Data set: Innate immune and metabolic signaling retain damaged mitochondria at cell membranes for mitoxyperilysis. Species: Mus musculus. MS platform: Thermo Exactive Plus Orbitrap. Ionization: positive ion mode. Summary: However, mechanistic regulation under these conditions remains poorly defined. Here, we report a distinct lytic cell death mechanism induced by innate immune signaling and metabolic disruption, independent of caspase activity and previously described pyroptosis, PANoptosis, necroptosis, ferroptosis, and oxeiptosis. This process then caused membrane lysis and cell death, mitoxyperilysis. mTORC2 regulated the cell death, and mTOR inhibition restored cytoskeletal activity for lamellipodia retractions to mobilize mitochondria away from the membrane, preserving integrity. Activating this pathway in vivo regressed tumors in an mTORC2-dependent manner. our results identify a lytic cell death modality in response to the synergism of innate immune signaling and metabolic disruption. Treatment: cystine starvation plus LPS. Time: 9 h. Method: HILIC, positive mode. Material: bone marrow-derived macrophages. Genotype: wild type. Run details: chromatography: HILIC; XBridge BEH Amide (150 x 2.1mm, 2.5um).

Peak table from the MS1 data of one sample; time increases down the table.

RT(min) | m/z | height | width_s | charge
10.86 | 72.0805 | 3.4e5 | 26 | -
10.86 | 719.5674 | 3.2e5 | 12 | -
10.86 | 86.0960 | 2.5e5 | 19 | -
10.86 | 368.4236 | 2.4e5 | 19 | -
10.90 | 887.5603 | 2.1e6 | 14 | 1
10.90 | 717.5871 | 2.1e6 | 12 | 1
10.90 | 426.3564 | 1.8e6 | 9 | -
10.90 | 552.4015 | 1.2e6 | 9 | -
10.90 | 399.7625 | 8.8e5 | 14 | 2
10.90 | 885.5446 | 7.9e5 | 12 | 1
10.90 | 342.3353 | 7.1e5 | 16 | 1
10.90 | 566.4525 | 7.0e5 | 9 | -
10.90 | 340.3196 | 5.4e5 | 16 | -
10.90 | 368.3508 | 3.5e5 | 19 | -
10.90 | 87.0039 | 3.2e5 | 102 | -
10.90 | 178.1223 | 3.1e5 | 66 | -
10.90 | 828.4365 | 2.9e5 | 50 | -
10.90 | 830.4327 | 2.8e5 | 47 | -
10.90 | 786.5243 | 2.6e5 | 30 | -
10.90 | 613.5166 | 2.5e5 | 9 | -
10.90 | 653.5479 | 2.5e5 | 14 | -
10.94 | 85.0759 | 2.0e6 | 24 | -
10.94 | 124.9996 | 1.2e6 | 14 | -
10.94 | 550.3857 | 1.1e6 | 9 | -
10.94 | 99.0134 | 3.2e5 | 14 | -
10.94 | 77.9985 | 2.9e5 | 86 | -
10.94 | 98.0711 | 2.7e5 | 26 | -
10.94 | 859.5278 | 2.7e5 | 7 | -
10.98 | 336.3127 | 2.1e6 | 26 | 1
10.98 | 538.3858 | 2.0e6 | 9 | -
10.98 | 599.5017 | 1.4e6 | 12 | 1
10.98 | 629.5487 | 1.4e6 | 16 | 1
10.98 | 568.3377 | 1.1e6 | 14 | 1
10.98 | 71.0853 | 9.1e5 | 23 | -
10.98 | 538.4220 | 7.7e5 | 9 | -
10.98 | 288.2886 | 7.4e5 | 16 | -
10.98 | 452.3122 | 6.6e5 | 12 | -
10.98 | 760.5078 | 6.5e5 | 21 | 1
10.98 | 570.3537 | 5.7e5 | 12 | -
10.98 | 814.5565 | 5.3e5 | 33 | 1
10.98 | 240.2679 | 4.6e5 | 19 | -
10.98 | 876.5551 | 4.4e5 | 9 | -
10.98 | 85.1008 | 4.0e5 | 21 | -
10.98 | 418.1416 | 3.8e5 | 14 | -
10.98 | 251.7321 | 3.2e5 | 19 | -
10.98 | 810.5234 | 2.4e5 | 30 | -
10.98 | 312.3613 | 2.2e5 | 12 | -
11.02 | 544.3388 | 2.5e6 | 9 | 1
11.02 | 788.5397 | 2.3e6 | 28 | 1
11.02 | 212.1753 | 9.3e5 | 91 | -
11.02 | 546.3541 | 8.2e5 | 12 | 1
11.02 | 72.0805 | 6.9e5 | 16 | -
11.02 | 601.5176 | 6.9e5 | 12 | 1
11.02 | 340.3924 | 6.0e5 | 19 | -
11.02 | 242.3819 | 5.1e5 | 26 | -
11.02 | 346.3091 | 4.8e5 | 12 | -
11.02 | 505.5210 | 4.4e5 | 12 | -
11.02 | 528.1929 | 3.6e5 | 9 | -
11.02 | 109.0222 | 3.0e5 | 71 | -
11.02 | 311.1450 | 2.9e5 | 31 | -
11.02 | 661.5255 | 2.4e5 | 14 | -
11.06 | 603.5330 | 2.8e6 | 14 | 1
11.06 | 734.4935 | 8.2e5 | 21 | 1
11.06 | 605.5492 | 7.2e5 | 23 | 1
11.06 | 256.2990 | 6.4e5 | 21 | 1
11.06 | 555.3620 | 6.0e5 | 16 | 1
11.06 | 880.5866 | 5.9e5 | 14 | 1
11.06 | 229.2655 | 4.6e5 | 19 | -
11.06 | 863.5598 | 4.3e5 | 12 | 1
11.06 | 214.3340 | 2.8e5 | 16 | -
11.09 | 510.3906 | 2.2e6 | 9 | -
11.09 | 278.1846 | 2.2e6 | 14 | 2
11.09 | 322.2971 | 1.2e6 | 16 | 1
11.09 | 215.2501 | 1.1e6 | 14 | -
11.09 | 815.6944 | 8.7e5 | 40 | 1
11.09 | 575.5014 | 7.5e5 | 9 | 1
11.09 | 477.4896 | 7.1e5 | 14 | 1
11.09 | 776.5398 | 4.0e5 | 26 | 1
11.13 | 308.2815 | 1.5e6 | 16 | 1
11.13 | 520.3387 | 1.3e6 | 9 | 1
11.13 | 89.5066 | 1.2e6 | 40 | -
11.13 | 577.5172 | 1.1e6 | 14 | 1
11.13 | 508.3388 | 7.9e5 | 9 | -
11.13 | 191.1427 | 6.2e5 | 21 | -
11.13 | 372.3094 | 6.1e5 | 9 | -
11.13 | 195.0051 | 5.1e5 | 86 | -
11.13 | 736.5101 | 3.4e5 | 28 | 1
11.13 | 170.9607 | 2.4e5 | 131 | -
11.17 | 526.2917 | 4.2e5 | 12 | -
11.17 | 844.4742 | 2.6e5 | 28 | 1
11.17 | 423.4295 | 2.5e5 | 12 | -
11.17 | 449.4583 | 2.4e5 | 12 | -
11.17 | 549.4867 | 2.1e5 | 9 | -
11.21 | 282.1186 | 1.5e6 | 33 | 1
11.21 | 502.2916 | 6.3e5 | 9 | -
11.21 | 155.1540 | 6.1e5 | 19 | -
11.21 | 395.3982 | 5.8e5 | 12 | -
11.21 | 311.1048 | 3.6e5 | 24 | -
11.21 | 111.9842 | 3.3e5 | 102 | -
11.25 | 270.3146 | 2.3e6 | 14 | 1
11.25 | 294.2660 | 6.3e5 | 14 | -
11.25 | 326.3769 | 4.3e5 | 26 | -
11.25 | 157.1333 | 2.9e5 | 36 | -
11.25 | 862.6205 | 2.7e5 | 9 | -
11.25 | 362.1730 | 2.6e5 | 19 | -
11.25 | 201.2341 | 2.5e5 | 12 | -
11.29 | 480.3436 | 1.7e6 | 10 | 1
11.29 | 132.1017 | 5.8e5 | 16 | -
11.29 | 245.1488 | 4.6e5 | 19 | -
11.29 | 314.2315 | 2.8e5 | 14 | -
11.33 | 454.2915 | 2.5e6 | 10 | 1
11.33 | 466.3279 | 2.2e6 | 10 | 1
11.33 | 181.1080 | 8.1e5 | 26 | -
11.33 | 538.3859 | 4.9e5 | 12 | -
11.33 | 468.3436 | 4.5e5 | 10 | -
11.33 | 210.1848 | 3.8e5 | 14 | -
11.33 | 192.0685 | 3.1e5 | 14 | -
11.33 | 246.1593 | 2.7e5 | 24 | -
11.33 | 161.0918 | 2.5e5 | 14 | -
11.33 | 430.3878 | 2.4e5 | 14 | -
11.33 | 478.2916 | 2.2e5 | 14 | -
11.37 | 137.0456 | 2.9e6 | 31 | 1
11.37 | 253.0923 | 1.1e6 | 31 | -
11.37 | 286.2003 | 6.5e5 | 17 | 1
11.37 | 274.2731 | 5.5e5 | 14 | -
11.37 | 168.0895 | 2.1e5 | 21 | -
11.37 | 402.3564 | 2.1e5 | 14 | -
11.41 | 124.0868 | 1.5e6 | 29 | -
11.41 | 244.2627 | 6.6e5 | 17 | 1
11.41 | 544.3388 | 6.3e5 | 7 | -
11.41 | 123.0792 | 5.5e5 | 12 | -
11.41 | 121.9660 | 3.7e5 | 19 | -
11.41 | 309.2525 | 3.7e5 | 12 | -
11.41 | 452.2760 | 3.2e5 | 17 | -
11.45 | 194.1537 | 1.8e6 | 12 | -
11.45 | 243.1821 | 1.6e6 | 17 | 2
11.45 | 510.3543 | 1.2e6 | 10 | -
11.45 | 198.1598 | 1.1e6 | 71 | 1
11.45 | 454.3279 | 6.6e5 | 10 | -
11.45 | 510.3905 | 5.6e5 | 14 | -
11.45 | 110.5215 | 3.0e5 | 38 | -
11.45 | 266.2833 | 2.1e5 | 12 | -
11.49 | 508.3750 | 1.6e6 | 10 | -
11.49 | 186.2213 | 7.2e5 | 14 | -
11.49 | 520.3388 | 4.4e5 | 7 | -
11.49 | 258.2783 | 3.6e5 | 29 | -
11.49 | 432.3094 | 2.4e5 | 10 | -
11.49 | 414.2988 | 2.2e5 | 10 | -
11.49 | 230.7091 | 2.1e5 | 12 | -
11.53 | 284.2938 | 1.7e6 | 15 | 1
11.53 | 252.2678 | 8.9e5 | 10 | -
11.53 | 361.2724 | 4.9e5 | 10 | -
11.53 | 268.2990 | 2.7e5 | 10 | -
11.57 | 482.3593 | 2.8e6 | 10 | 1
11.57 | 208.0634 | 2.3e6 | 12 | 1
11.57 | 144.0653 | 1.8e6 | 12 | -
11.57 | 494.3231 | 1.6e6 | 10 | 1
11.57 | 252.1083 | 1.5e6 | 27 | 1
11.57 | 240.0893 | 9.0e5 | 19 | -
11.57 | 339.2881 | 6.8e5 | 12 | -
11.57 | 341.3037 | 6.7e5 | 12 | -
11.57 | 298.2730 | 5.7e5 | 15 | -
11.57 | 268.2626 | 3.3e5 | 12 | -
11.57 | 230.2471 | 3.0e5 | 36 | -
11.57 | 190.0529 | 2.8e5 | 31 | -
11.57 | 280.2626 | 2.6e5 | 12 | -
11.57 | 166.0529 | 2.2e5 | 19 | -
11.61 | 480.3073 | 1.1e6 | 10 | -
11.61 | 139.1227 | 2.9e5 | 81 | -
11.61 | 272.2939 | 2.5e5 | 12 | -
11.65 | 228.2315 | 1.7e6 | 10 | 1
11.65 | 468.3072 | 1.3e6 | 10 | 1
11.65 | 130.0861 | 1.3e6 | 45 | 1
11.65 | 526.3129 | 9.5e5 | 17 | 1
11.65 | 286.2730 | 6.9e5 | 15 | 1
11.65 | 180.1379 | 2.3e5 | 12 | -
11.69 | 324.2633 | 1.1e6 | 12 | -
11.69 | 454.2914 | 9.2e5 | 10 | -
11.69 | 272.2574 | 7.5e5 | 12 | 1
11.69 | 169.1332 | 7.3e5 | 12 | -
11.69 | 254.2470 | 6.2e5 | 12 | -
11.69 | 267.2058 | 5.1e5 | 12 | -
11.73 | 524.2972 | 3.2e5 | 22 | 1
11.73 | 605.3073 | 3.2e5 | 10 | -
11.77 | 91.0539 | 1.5e6 | 10 | -
11.77 | 137.0647 | 9.8e5 | 12 | -
11.77 | 584.4268 | 8.4e5 | 7 | -
11.77 | 100.1119 | 7.2e5 | 17 | -
11.77 | 86.0961 | 5.3e5 | 14 | -
11.77 | 193.1717 | 4.0e5 | 10 | -
11.77 | 151.0612 | 2.7e5 | 29 | -
11.81 | 601.3330 | 2.5e6 | 10 | 1
11.81 | 603.2912 | 1.3e6 | 12 | 1
11.81 | 341.3036 | 1.1e6 | 10 | 1
11.81 | 174.0546 | 7.3e5 | 26 | -
11.81 | 244.2262 | 6.5e5 | 17 | 1
11.81 | 621.3004 | 5.6e5 | 12 | -
11.81 | 120.0805 | 5.0e5 | 36 | -
11.81 | 691.2272 | 4.6e5 | 10 | -
11.81 | 623.3146 | 3.5e5 | 12 | -
